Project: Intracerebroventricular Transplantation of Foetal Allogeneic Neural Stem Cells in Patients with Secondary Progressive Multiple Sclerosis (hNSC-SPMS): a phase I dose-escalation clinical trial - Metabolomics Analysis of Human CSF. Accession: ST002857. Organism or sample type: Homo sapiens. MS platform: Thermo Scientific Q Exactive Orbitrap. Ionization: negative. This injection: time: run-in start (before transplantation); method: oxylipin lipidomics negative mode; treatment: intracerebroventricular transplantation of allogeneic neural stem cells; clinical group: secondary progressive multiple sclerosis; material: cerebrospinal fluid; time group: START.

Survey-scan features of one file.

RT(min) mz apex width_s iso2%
1.88 242.105 2.7e4 32 -
1.88 210.078 2.5e4 13 -
1.88 263.152 2.2e4 20 -
1.88 169.050 2.2e4 60 -
1.88 209.822 2.2e4 17 -
1.88 214.098 2.1e4 12 -
1.88 161.082 4.6e4 28 -
1.88 194.924 3.5e4 78 -
1.88 122.024 2.4e4 22 -
1.88 250.156 2.3e4 10 -
1.89 217.109 1.2e5 64 -
1.89 215.093 8.0e4 81 -
1.89 229.109 7.4e4 67 -
1.89 202.098 5.7e4 69 -
1.89 112.998 3.0e4 79 -
1.89 258.136 2.6e4 20 -
1.89 255.088 2.5e4 4 -
1.89 180.114 2.3e4 39 -
1.90 159.067 1.3e5 36 -
1.90 231.125 4.7e4 66 -
1.90 154.098 4.1e4 69 -
1.90 161.071 3.8e4 66 -
1.90 244.120 3.7e4 31 -
1.90 131.043 2.6e4 30 -
1.90 154.927 2.1e4 25 -
1.90 237.136 2.0e4 10 -
1.90 193.926 1.2e5 78 -
1.90 176.092 4.2e4 20 -
1.90 190.949 2.7e4 54 -
1.90 154.995 2.4e4 59 -
1.90 174.886 2.2e4 51 -
1.90 396.891 2.0e4 21 -
1.91 140.058 2.9e4 67 -
1.91 175.861 2.5e4 25 -
1.91 323.885 2.3e4 108 -
1.92 114.933 9.1e4 150 -
1.92 147.920 7.6e4 120 -
1.92 216.853 4.6e4 80 -
1.92 219.125 3.8e4 35 -
1.92 260.916 2.4e4 68 -
1.93 204.114 5.1e4 65 -
1.93 275.152 2.8e4 63 -
1.93 287.151 2.1e4 28 -
1.94 243.018 5.8e4 3 -
1.94 174.863 2.6e4 49 -
1.94 157.086 1.5e5 9 -
1.94 152.967 2.2e4 2 -
1.95 225.074 2.8e4 5 -
1.96 144.922 4.6e4 90 -
1.96 228.942 2.1e4 19 -
1.98 236.912 2.5e4 28 -
1.98 387.166 2.7e4 4 -
1.99 192.928 8.2e4 137 -
1.99 136.893 4.3e4 81 -
1.99 118.931 2.7e4 111 -
2.00 187.941 2.2e4 91 -
2.00 283.119 2.0e4 2 -
2.01 191.947 4.7e4 133 -
2.02 185.042 2.9e4 94 -
2.02 281.950 2.4e4 14 -
2.03 345.156 5.0e4 4 -
2.03 155.107 2.8e4 20 -
2.04 199.097 5.2e4 46 -
2.04 223.375 2.1e4 2 -
2.04 118.926 7.6e4 3 -
2.04 181.897 2.2e4 11 -
2.04 327.922 2.1e4 22 -
2.06 288.089 2.5e4 2 -
2.06 127.075 2.0e4 42 -
2.06 224.093 2.6e4 26 -
2.07 273.098 4.4e4 22 -
2.07 165.019 4.3e4 43 -
2.08 297.134 5.1e4 8 -
2.08 231.931 3.0e4 145 -
2.08 212.129 4.4e4 4 -
2.08 343.140 4.2e4 4 -
2.08 118.058 2.0e4 16 -
2.10 173.081 8.3e4 66 -
2.10 234.911 2.1e4 9 -
2.12 249.978 1.1e5 9 -
2.13 261.136 4.0e4 75 -
2.14 283.119 2.1e4 19 -
2.15 299.935 1.3e5 5 -
2.15 307.984 1.0e5 6 -
2.15 310.963 5.4e4 5 -
2.15 511.116 3.7e4 147 -
2.15 311.960 3.1e4 8 -
2.16 220.975 9.8e4 4 -
2.16 307.932 5.2e4 3 -
2.16 355.047 5.1e4 3 -
2.16 419.977 4.9e4 3 -
2.16 407.984 4.9e4 3 -
2.16 213.077 3.3e4 81 -
2.16 499.949 3.2e4 4 -
2.16 312.934 2.6e4 4 -
2.16 197.118 2.3e4 62 -
2.16 327.145 2.2e4 13 -
2.16 313.129 2.1e4 15 -
2.16 305.969 2.0e4 3 -
2.16 166.040 2.9e5 78 -
2.16 264.966 2.8e5 4 -
2.16 255.011 2.4e5 4 -
2.16 211.046 2.3e5 3 -
2.16 281.010 1.4e5 4 -
2.16 431.961 1.2e5 4 -
2.16 166.043 1.2e5 71 -
2.16 307.948 1.0e5 4 -
2.16 310.931 1.0e5 4 -
2.16 382.005 9.9e4 3 -
2.16 451.988 9.6e4 3 -
2.16 143.070 8.3e4 150 -
2.16 243.124 7.7e4 12 -
2.16 253.015 7.7e4 4 -
2.16 267.964 7.5e4 3 -
2.16 247.963 7.2e4 5 -
2.16 227.015 5.6e4 5 -
2.16 168.102 4.4e4 144 -
2.16 278.994 4.3e4 4 -
2.16 304.933 4.2e4 3 -
2.16 169.086 3.4e4 54 -
2.16 309.932 3.0e4 4 -
2.16 279.031 2.6e4 5 -
2.16 229.011 2.6e4 3 -
2.16 335.888 2.5e4 4 -
2.16 223.375 2.5e4 4 -
2.16 165.261 2.4e4 2 -
2.16 421.974 2.3e4 2 -
2.16 301.006 2.2e4 3 -
2.16 381.026 2.2e4 2 -
2.16 324.925 2.0e4 3 -
2.16 496.014 2.0e4 2 -
2.17 254.937 6.1e4 4 -
2.17 223.974 5.9e4 3 -
2.17 308.930 5.7e4 3 -
2.17 209.067 5.2e4 75 -
2.17 375.053 5.0e4 3 -
2.17 265.965 3.9e4 3 -
2.17 326.925 3.5e4 4 -
2.17 306.931 2.9e4 4 -
2.17 289.906 2.8e4 5 -
2.17 322.000 2.6e4 6 -
2.17 315.145 2.3e4 17 -
2.17 441.959 2.1e4 2 -
2.17 272.974 2.0e4 3 -
2.17 315.920 2.0e4 2 -
2.17 256.010 2.0e4 3 -
2.18 227.092 5.7e4 12 -
2.18 183.102 3.8e4 28 -
2.18 647.129 2.1e4 86 -
2.18 256.934 2.1e4 3 -
2.18 281.968 5.8e4 7 -
2.18 271.119 3.4e4 28 -
2.18 225.113 3.2e4 31 -
2.18 197.082 2.4e4 39 -
2.18 349.917 2.2e4 4 -
2.18 291.903 2.1e4 3 -
2.19 121.028 1.3e5 143 -
2.19 541.266 1.2e5 3 -
2.19 355.987 7.2e4 6 -
2.19 359.946 4.9e4 6 -
2.19 301.932 4.9e4 5 -
2.19 241.108 4.1e4 52 -
2.19 307.968 3.3e4 5 -
2.19 144.044 3.0e4 56 -
2.19 299.150 3.0e4 24 -
2.20 199.022 2.3e4 65 -
2.20 313.166 2.3e4 34 -
2.21 185.100 3.2e4 2 -
2.21 422.071 3.1e4 2 -
2.21 407.208 2.7e4 3 -
2.21 155.070 2.9e4 64 -
2.21 269.140 2.4e4 27 -
2.22 224.012 4.4e4 2 -
2.22 348.033 2.9e4 2 -
2.22 168.988 2.5e4 21 -
2.23 213.113 5.3e4 28 -
2.23 257.103 4.7e4 25 -
2.23 211.097 3.6e4 19 -
2.23 273.135 3.1e4 77 -
2.23 572.112 2.7e4 84 -
2.24 138.019 7.2e4 4 -
2.24 357.924 2.6e4 65 -
2.25 214.144 1.0e5 3 -
2.25 539.250 9.1e4 2 -
2.25 135.044 7.0e4 150 -
2.25 222.679 5.4e4 3 -
2.25 209.079 5.1e4 13 -
2.25 127.039 3.4e4 108 -
2.25 285.135 2.7e4 28 -
2.25 151.039 2.1e4 48 -
2.25 296.959 7.7e4 3 -
2.25 223.375 5.7e4 3 -
2.25 207.931 3.9e4 66 -
2.25 283.086 3.4e4 2 -
2.25 149.060 2.1e4 32 -
2.25 234.911 2.1e4 4 -
2.26 535.997 2.1e5 2 23
2.26 242.038 2.0e5 2 -
2.26 277.016 1.9e5 3 -
2.26 226.006 1.6e5 3 -
